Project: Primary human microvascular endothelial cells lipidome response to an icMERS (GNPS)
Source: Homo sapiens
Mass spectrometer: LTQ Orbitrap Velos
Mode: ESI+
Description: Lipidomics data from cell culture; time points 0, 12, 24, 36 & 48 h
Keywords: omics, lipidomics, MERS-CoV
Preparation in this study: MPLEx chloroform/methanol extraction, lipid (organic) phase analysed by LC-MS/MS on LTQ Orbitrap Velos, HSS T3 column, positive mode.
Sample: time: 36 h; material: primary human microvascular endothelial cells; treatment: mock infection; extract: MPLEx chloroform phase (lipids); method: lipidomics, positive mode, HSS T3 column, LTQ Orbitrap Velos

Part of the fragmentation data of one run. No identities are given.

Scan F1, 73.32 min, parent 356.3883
#1 127.163 : 25%
#2 190.874 : 13%
#3 296.155 : 29%
#4 300.362 : 100%

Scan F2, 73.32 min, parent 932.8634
#1 549.536 : 3%
#2 550.524 : 4%
#3 577.562 : 32%
#4 578.547 : 46%
#5 579.388 : 1%
#6 603.579 : 4%
#7 604.640 : 9%
#8 605.634 : 62%
#9 606.579 : 100%
#10 631.647 : 15%
#11 632.657 : 28%
#12 633.661 : 37%
#13 634.613 : 72%
#14 659.669 : 26%
#15 660.640 : 54%
#16 661.640 : 3%
#17 662.676 : 5%
#18 687.698 : 12%
#19 688.662 : 33%
#20 898.907 : 2%
#21 916.035 : 6%
#22 916.899 : 37%

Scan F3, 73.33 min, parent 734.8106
#1 141.133 : 1%
#2 155.116 : 3%
#3 167.209 : 1%
#4 169.219 : 2%
#5 183.107 : 1%
#6 184.124 : 3%
#7 197.214 : 1%
#8 211.254 : 1%
#9 300.316 : 1%
#10 338.372 : 1%
#11 356.422 : 14%
#12 370.411 : 7%
#13 716.013 : 4%
#14 716.933 : 19%
#15 717.811 : 100%

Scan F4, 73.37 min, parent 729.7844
#1 179.156 : 4%
#2 193.213 : 3%
#3 207.218 : 4%
#4 211.106 : 2%
#5 253.311 : 3%
#6 267.265 : 4%
#7 309.385 : 5%
#8 337.362 : 6%
#9 351.409 : 7%
#10 365.429 : 7%
#11 379.400 : 7%
#12 407.470 : 10%
#13 421.480 : 8%
#14 435.494 : 9%
#15 449.495 : 10%
#16 463.553 : 11%
#17 477.520 : 10%
#18 491.685 : 7%
#19 519.581 : 12%
#20 533.682 : 9%
#21 547.600 : 12%
#22 561.653 : 10%
#23 571.679 : 2%
#24 575.662 : 11%
#25 589.679 : 12%
#26 603.697 : 13%
#27 617.696 : 11%
#28 627.794 : 4%
#29 631.750 : 12%
#30 645.777 : 12%
#31 655.804 : 3%
#32 659.801 : 11%
#33 671.867 : 2%
#34 673.828 : 14%
#35 711.840 : 100%
#36 712.705 : 3%

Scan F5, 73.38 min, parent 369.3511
#1 95.085 : 5%
#2 97.101 : 2%
#3 109.101 : 6%
#4 111.117 : 2%
#5 119.085 : 1%
#6 121.101 : 3%
#7 123.117 : 4%
#8 133.101 : 2%
#9 135.117 : 10%
#10 147.117 : 15%
#11 149.133 : 6%
#12 151.148 : 2%
#13 161.133 : 13%
#14 163.149 : 3%
#15 165.164 : 1%
#16 175.148 : 7%
#17 177.164 : 1%
#18 179.179 : 1%
#19 187.148 : 2%
#20 189.164 : 4%
#21 193.195 : 1%
#22 201.164 : 3%
#23 203.180 : 4%
#24 205.196 : 2%
#25 215.180 : 5%
#26 217.195 : 2%
#27 219.211 : 2%
#28 229.195 : 3%
#29 233.227 : 4%
#30 243.211 : 6%
#31 247.243 : 3%
#32 257.227 : 4%
#33 259.242 : 6%
#34 273.258 : 3%
#35 287.274 : 4%
#36 369.352 : 100%

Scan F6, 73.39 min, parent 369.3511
#1 95.082 : 10%
#2 109.149 : 14%
#3 111.074 : 9%
#4 121.080 : 8%
#5 123.111 : 11%
#6 133.070 : 7%
#7 135.083 : 45%
#8 147.093 : 35%
#9 149.150 : 29%
#10 151.197 : 6%
#11 161.127 : 60%
#12 163.148 : 16%
#13 175.162 : 33%
#14 177.212 : 6%
#15 179.149 : 14%
#16 189.162 : 44%
#17 201.165 : 12%
#18 203.156 : 46%
#19 205.208 : 16%
#20 215.189 : 31%
#21 217.198 : 20%
#22 219.207 : 22%
#23 229.162 : 29%
#24 231.238 : 6%
#25 233.195 : 65%
#26 243.198 : 100%
#27 247.277 : 26%
#28 257.240 : 49%
#29 259.250 : 50%
#30 261.279 : 6%
#31 271.230 : 9%
#32 273.249 : 30%
#33 285.292 : 16%
#34 287.271 : 52%
#35 299.312 : 7%
#36 313.272 : 21%

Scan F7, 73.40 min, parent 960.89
#1 93.070 : 8%
#2 95.085 : 49%
#3 96.089 : 9%
#4 97.101 : 27%
#5 107.086 : 9%
#6 109.101 : 33%
#7 110.104 : 8%
#8 111.117 : 18%
#9 121.101 : 28%
#10 122.105 : 7%
#11 123.117 : 22%
#12 135.117 : 27%
#13 136.120 : 9%
#14 137.133 : 10%
#15 149.133 : 14%
#16 163.148 : 9%
#17 237.222 : 9%
#18 265.252 : 15%
#19 266.257 : 12%
#20 293.285 : 15%
#21 294.288 : 13%
#22 321.315 : 10%
#23 322.318 : 10%
#24 577.512 : 7%
#25 603.535 : 18%
#26 604.539 : 50%
#27 605.544 : 56%
#28 631.566 : 47%
#29 632.570 : 68%
#30 633.575 : 80%
#31 659.595 : 21%
#32 660.601 : 78%
#33 661.606 : 100%
#34 687.625 : 14%
#35 688.633 : 30%
#36 689.638 : 47%

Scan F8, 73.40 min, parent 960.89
#1 575.594 : 2%
#2 576.555 : 6%
#3 577.569 : 5%
#4 578.562 : 5%
#5 579.565 : 3%
#6 602.669 : 2%
#7 603.609 : 19%
#8 604.570 : 51%
#9 605.574 : 45%
#10 606.576 : 5%
#11 607.579 : 4%
#12 631.597 : 54%
#13 632.640 : 85%
#14 633.622 : 74%
#15 634.627 : 4%
#16 635.663 : 3%
#17 657.634 : 2%
#18 658.711 : 7%
#19 659.694 : 36%
#20 660.700 : 92%
#21 661.649 : 100%
#22 662.662 : 4%
#23 663.664 : 3%
#24 685.691 : 2%
#25 686.709 : 5%
#26 687.700 : 18%
#27 688.700 : 40%
#28 689.670 : 54%
#29 925.002 : 2%
#30 925.889 : 11%
#31 942.317 : 3%
#32 943.134 : 23%
#33 943.921 : 83%

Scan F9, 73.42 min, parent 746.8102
#1 184.102 : 8%
#2 284.286 : 10%
#3 326.389 : 4%
#4 338.414 : 3%
#5 340.362 : 16%
#6 365.431 : 1%
#7 382.411 : 1%
#8 407.495 : 1%
#9 422.463 : 2%
#10 424.483 : 2%
#11 478.566 : 1%
#12 492.413 : 1%
#13 547.568 : 2%
#14 561.675 : 1%
#15 589.717 : 1%
#16 605.538 : 24%
#17 648.719 : 3%
#18 662.902 : 1%
#19 686.777 : 2%
#20 688.786 : 2%
#21 690.823 : 1%
#22 702.911 : 1%
#23 710.911 : 7%
#24 711.831 : 14%
#25 712.822 : 1%
#26 715.897 : 1%
#27 716.794 : 2%
#28 728.748 : 56%
#29 729.806 : 100%

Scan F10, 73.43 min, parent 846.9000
#1 259.260 : 2%
#2 283.284 : 2%
#3 311.326 : 3%
#4 339.163 : 2%
#5 409.278 : 3%
#6 410.492 : 2%
#7 424.508 : 2%
#8 491.659 : 2%
#9 492.587 : 2%
#10 493.455 : 2%
#11 510.783 : 3%
#12 519.741 : 2%
#13 547.782 : 3%
#14 548.698 : 10%
#15 549.597 : 2%
#16 550.538 : 2%
#17 575.655 : 3%
#18 576.601 : 7%
#19 578.470 : 2%
#20 590.928 : 2%
#21 592.709 : 2%
#22 609.494 : 2%
#23 651.759 : 2%
#24 662.791 : 5%
#25 704.738 : 4%
#26 735.022 : 2%
#27 763.864 : 2%
#28 791.949 : 3%
#29 794.941 : 6%
#30 802.001 : 2%
#31 811.902 : 5%
#32 812.956 : 52%
#33 829.194 : 6%
#34 830.083 : 42%
#35 830.926 : 100%
#36 831.572 : 4%

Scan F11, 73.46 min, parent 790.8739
#1 506.566 : 1%
#2 520.582 : 1%
#3 534.599 : 11%
#4 535.601 : 4%
#5 538.593 : 1%
#6 562.631 : 1%
#7 772.866 : 3%
#8 773.870 : 2%
#9 790.876 : 100%

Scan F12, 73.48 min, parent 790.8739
#1 534.751 : 90%
#2 535.729 : 14%
#3 562.786 : 5%
#4 773.062 : 100%
#5 774.071 : 30%

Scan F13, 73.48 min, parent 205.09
#1 97.775 : 74%
#2 105.558 : 84%
#3 113.717 : 73%
#4 145.587 : 75%
#5 164.284 : 77%
#6 179.657 : 80%
#7 188.376 : 74%
#8 201.375 : 100%
#9 202.447 : 83%

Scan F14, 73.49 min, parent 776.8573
#1 153.151 : 2%
#2 155.197 : 2%
#3 167.153 : 2%
#4 169.189 : 3%
#5 181.132 : 2%
#6 195.172 : 2%
#7 197.205 : 2%
#8 211.170 : 2%
#9 225.191 : 2%
#10 253.211 : 1%
#11 267.305 : 1%
#12 300.361 : 3%
#13 356.391 : 2%
#14 370.394 : 9%
#15 390.303 : 1%
#16 392.361 : 2%
#17 650.716 : 1%
#18 720.863 : 1%
#19 757.986 : 4%
#20 759.046 : 28%
#21 759.868 : 100%

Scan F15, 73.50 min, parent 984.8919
#1 345.335 : 1%
#2 575.546 : 3%
#3 577.601 : 10%
#4 599.627 : 2%
#5 601.572 : 12%
#6 603.616 : 9%
#7 605.622 : 19%
#8 629.609 : 26%
#9 631.626 : 6%
#10 633.646 : 6%
#11 655.734 : 1%
#12 657.639 : 21%
#13 659.656 : 12%
#14 661.688 : 5%
#15 683.668 : 23%
#16 685.682 : 53%
#17 687.043 : 1%
#18 687.696 : 23%
#19 711.696 : 16%
#20 713.675 : 7%
#21 715.725 : 7%
#22 949.925 : 17%
#23 967.921 : 100%

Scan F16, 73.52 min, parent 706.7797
#1 155.131 : 2%
#2 184.028 : 8%
#3 324.403 : 3%
#4 338.396 : 7%
#5 351.409 : 2%
#6 353.428 : 1%
#7 355.817 : 1%
#8 356.434 : 41%
#9 365.222 : 2%
#10 384.416 : 3%
#11 394.357 : 1%
#12 535.641 : 1%
#13 552.645 : 60%
#14 553.452 : 2%
#15 562.897 : 1%
#16 566.819 : 1%
#17 580.755 : 1%
#18 582.746 : 3%
#19 590.733 : 1%
#20 594.904 : 1%
#21 604.787 : 1%
#22 618.721 : 25%
#23 619.918 : 1%
#24 636.818 : 3%
#25 646.852 : 4%
#26 650.775 : 2%
#27 660.907 : 8%
#28 671.741 : 2%
#29 672.865 : 1%
#30 678.841 : 1%
#31 687.882 : 5%
#32 688.928 : 39%
#33 689.823 : 100%

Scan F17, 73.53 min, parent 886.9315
#1 184.114 : 2%
#2 601.620 : 1%
#3 602.604 : 3%
#4 603.692 : 2%
#5 604.645 : 1%
#6 630.555 : 2%
#7 742.917 : 1%
#8 743.909 : 2%
#9 770.976 : 1%
#10 826.905 : 2%
#11 829.022 : 2%
#12 829.888 : 1%
#13 830.912 : 13%
#14 833.956 : 3%
#15 840.998 : 2%
#16 844.922 : 2%
#17 850.975 : 5%
#18 851.916 : 14%
#19 854.946 : 2%
#20 859.005 : 1%
#21 868.963 : 48%
#22 869.932 : 100%
#23 870.702 : 2%

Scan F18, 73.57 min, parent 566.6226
#1 160.170 : 1%
#2 244.264 : 2%
#3 268.300 : 2%
#4 272.296 : 7%
#5 282.316 : 100%
#6 286.311 : 4%
#7 300.327 : 4%
#8 352.395 : 3%
#9 394.442 : 3%
#10 436.488 : 15%
#11 438.504 : 1%
#12 454.499 : 1%
#13 478.536 : 8%
#14 566.624 : 21%

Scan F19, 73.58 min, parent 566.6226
#1 244.280 : 4%
#2 272.293 : 11%
#3 282.301 : 100%
#4 286.282 : 9%
#5 300.350 : 9%
#6 310.366 : 5%
#7 328.397 : 2%
#8 352.385 : 5%
#9 354.417 : 2%
#10 356.383 : 1%
#11 366.435 : 2%
#12 370.438 : 1%
#13 394.440 : 7%
#14 396.447 : 3%
#15 412.465 : 2%
#16 436.510 : 40%
#17 438.475 : 4%
#18 478.546 : 23%
#19 496.563 : 2%
#20 510.583 : 1%
#21 520.607 : 2%
#22 522.595 : 2%
#23 548.572 : 4%

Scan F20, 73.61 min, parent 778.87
#1 153.165 : 2%
#2 167.216 : 1%
#3 169.211 : 2%
#4 171.185 : 1%
#5 181.069 : 1%
#6 184.234 : 2%
#7 203.214 : 2%
#8 211.267 : 1%
#9 240.280 : 1%
#10 300.295 : 1%
#11 338.382 : 2%
#12 356.409 : 19%
#13 370.396 : 4%
#14 371.404 : 8%
#15 372.412 : 11%
#16 387.396 : 2%
#17 390.276 : 2%
#18 392.401 : 4%
#19 414.424 : 2%
#20 418.430 : 1%
#21 478.573 : 1%
#22 506.667 : 2%
#23 623.908 : 1%
#24 624.788 : 1%
#25 637.582 : 2%
#26 648.839 : 1%
#27 722.765 : 1%
#28 743.718 : 7%
#29 760.196 : 9%
#30 761.165 : 26%
#31 761.931 : 100%

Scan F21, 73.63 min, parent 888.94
#1 227.225 : 3%
#2 269.149 : 3%
#3 283.356 : 4%
#4 311.288 : 3%
#5 339.239 : 3%
#6 534.765 : 2%
#7 548.673 : 3%
#8 563.703 : 4%
#9 565.635 : 3%
#10 576.788 : 3%
#11 589.664 : 7%
#12 592.793 : 3%
#13 603.749 : 6%
#14 604.829 : 10%
#15 618.662 : 3%
#16 619.707 : 4%
#17 621.842 : 3%
#18 622.819 : 6%
#19 631.734 : 3%
#20 813.151 : 3%
#21 814.991 : 4%
#22 829.012 : 5%
#23 833.023 : 5%
#24 835.009 : 3%
#25 836.000 : 8%
#26 843.076 : 3%
#27 844.014 : 3%
#28 845.204 : 3%
#29 853.007 : 14%
#30 854.019 : 54%
#31 855.130 : 4%
#32 857.071 : 2%
#33 861.118 : 3%
#34 870.327 : 5%
#35 871.068 : 100%
#36 871.998 : 100%

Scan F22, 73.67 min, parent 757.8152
#1 179.196 : 3%
#2 193.227 : 6%
#3 207.227 : 3%
#4 309.318 : 3%
#5 337.313 : 4%
#6 351.401 : 4%
#7 365.372 : 6%
#8 379.447 : 6%
#9 393.427 : 7%
#10 407.456 : 4%
#11 421.395 : 5%
#12 449.540 : 9%
#13 477.550 : 9%
#14 491.533 : 8%
#15 505.592 : 10%
#16 516.654 : 6%
#17 519.538 : 9%
#18 533.563 : 8%
#19 547.704 : 11%
#20 561.587 : 11%
#21 575.684 : 7%
#22 589.676 : 12%
#23 603.680 : 13%
#24 613.754 : 3%
#25 617.744 : 10%
#26 631.801 : 12%
#27 645.666 : 10%
#28 655.824 : 4%
#29 659.740 : 8%
#30 669.790 : 4%
#31 673.797 : 12%
#32 687.748 : 10%
#33 701.763 : 8%
#34 739.183 : 6%
#35 739.854 : 100%
#36 740.731 : 3%

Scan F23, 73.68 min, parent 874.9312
#1 550.648 : 1%
#2 575.613 : 7%
#3 577.705 : 4%
#4 590.865 : 1%
#5 601.603 : 6%
#6 603.561 : 3%
#7 689.839 : 1%
#8 781.954 : 1%
#9 801.055 : 5%
#10 822.015 : 15%
#11 839.401 : 8%
#12 840.038 : 100%
#13 840.699 : 2%
#14 856.996 : 18%
#15 858.014 : 31%

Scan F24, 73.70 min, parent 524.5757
#1 296.336 : 3%
#2 328.385 : 13%
#3 338.412 : 3%
#4 356.419 : 16%
#5 358.375 : 3%
#6 370.443 : 100%
#7 384.460 : 11%
#8 412.459 : 2%
#9 426.484 : 6%
#10 506.604 : 7%
#11 507.582 : 3%

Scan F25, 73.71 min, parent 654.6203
#1 168.101 : 7%
#2 191.224 : 9%
#3 207.157 : 8%
#4 226.132 : 7%
#5 262.285 : 8%
#6 265.286 : 11%
#7 339.412 : 10%
#8 340.303 : 11%
#9 341.384 : 11%
#10 355.368 : 6%
#11 369.305 : 14%
#12 371.321 : 10%
#13 373.322 : 7%
#14 424.511 : 6%
#15 453.553 : 7%
#16 486.398 : 10%
#17 527.721 : 10%
#18 535.445 : 6%
#19 549.835 : 10%
#20 563.690 : 6%
#21 566.970 : 7%
#22 570.602 : 8%
#23 581.823 : 6%
#24 595.517 : 14%
#25 596.592 : 10%
#26 598.735 : 30%
#27 599.412 : 21%
#28 606.739 : 6%
#29 608.824 : 21%
#30 618.613 : 6%
#31 619.581 : 13%
#32 622.954 : 6%
#33 635.001 : 7%
#34 636.642 : 100%
#35 637.704 : 60%
#36 645.502 : 6%

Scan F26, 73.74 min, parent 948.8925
#1 592.632 : 1%
#2 593.725 : 6%
#3 619.671 : 1%
#4 620.650 : 1%
#5 621.672 : 1%
#6 633.653 : 14%
#7 635.787 : 1%
#8 647.683 : 100%
#9 648.824 : 7%
#10 649.707 : 50%
#11 661.707 : 1%
#12 664.822 : 1%
#13 675.751 : 8%
#14 676.712 : 1%
#15 677.730 : 2%
#16 689.851 : 1%
#17 914.097 : 2%
#18 931.093 : 2%
#19 931.987 : 3%

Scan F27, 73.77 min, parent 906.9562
#1 549.666 : 2%
#2 550.683 : 2%
#3 551.659 : 5%
#4 577.599 : 11%
#5 578.720 : 2%
#6 579.639 : 14%
#7 604.674 : 6%
#8 605.654 : 100%
#9 606.656 : 11%
#10 607.650 : 48%
#11 625.803 : 2%
#12 633.762 : 23%
#13 635.748 : 14%
#14 649.679 : 2%
#15 661.737 : 5%
#16 663.792 : 4%
#17 779.820 : 3%
#18 800.056 : 5%
#19 815.777 : 3%
#20 819.145 : 4%
#21 822.016 : 2%
#22 824.054 : 3%
#23 836.023 : 3%
#24 838.114 : 2%
#25 841.519 : 2%
#26 842.153 : 9%
#27 844.133 : 3%
#28 846.087 : 2%
#29 854.085 : 11%
#30 856.134 : 4%
#31 858.110 : 2%
#32 871.071 : 4%
#33 872.139 : 16%
#34 888.038 : 5%
#35 889.083 : 29%
#36 889.975 : 16%

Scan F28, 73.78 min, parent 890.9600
#1 217.201 : 4%
#2 269.339 : 2%
#3 285.293 : 2%
#4 550.723 : 2%
#5 563.591 : 4%
#6 566.775 : 10%
#7 567.682 : 3%
#8 577.684 : 6%
#9 589.542 : 2%
#10 590.754 : 6%
#11 591.643 : 21%
#12 594.771 : 7%
#13 595.839 : 2%
#14 603.698 : 2%
#15 605.753 : 2%
#16 606.818 : 3%
#17 617.607 : 8%
#18 619.747 : 2%
#19 622.859 : 10%
#20 623.823 : 4%
#21 650.958 : 3%
#22 652.028 : 3%
#23 740.092 : 2%
#24 812.051 : 2%
#25 815.043 : 3%
#26 816.051 : 6%
#27 817.096 : 2%
#28 828.010 : 4%
#29 831.013 : 3%
#30 834.911 : 3%
#31 835.901 : 4%
#32 837.932 : 22%
#33 855.982 : 90%
#34 872.028 : 10%
#35 873.144 : 59%
#36 874.017 : 100%

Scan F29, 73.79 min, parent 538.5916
#1 160.170 : 3%
#2 282.316 : 1%
#3 300.326 : 21%
#4 328.358 : 1%
#5 338.379 : 30%
#6 342.373 : 3%
#7 352.395 : 2%
#8 356.389 : 100%
#9 366.409 : 1%
#10 370.405 : 3%
#11 384.421 : 21%
#12 408.457 : 3%
#13 410.472 : 1%
#14 412.452 : 2%
#15 426.468 : 13%
#16 450.505 : 1%
#17 482.530 : 4%
#18 538.587 : 6%

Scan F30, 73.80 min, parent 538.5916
#1 356.435 : 100%
#2 357.106 : 4%
#3 384.462 : 29%
#4 412.500 : 2%
#5 450.680 : 1%
#6 520.568 : 1%
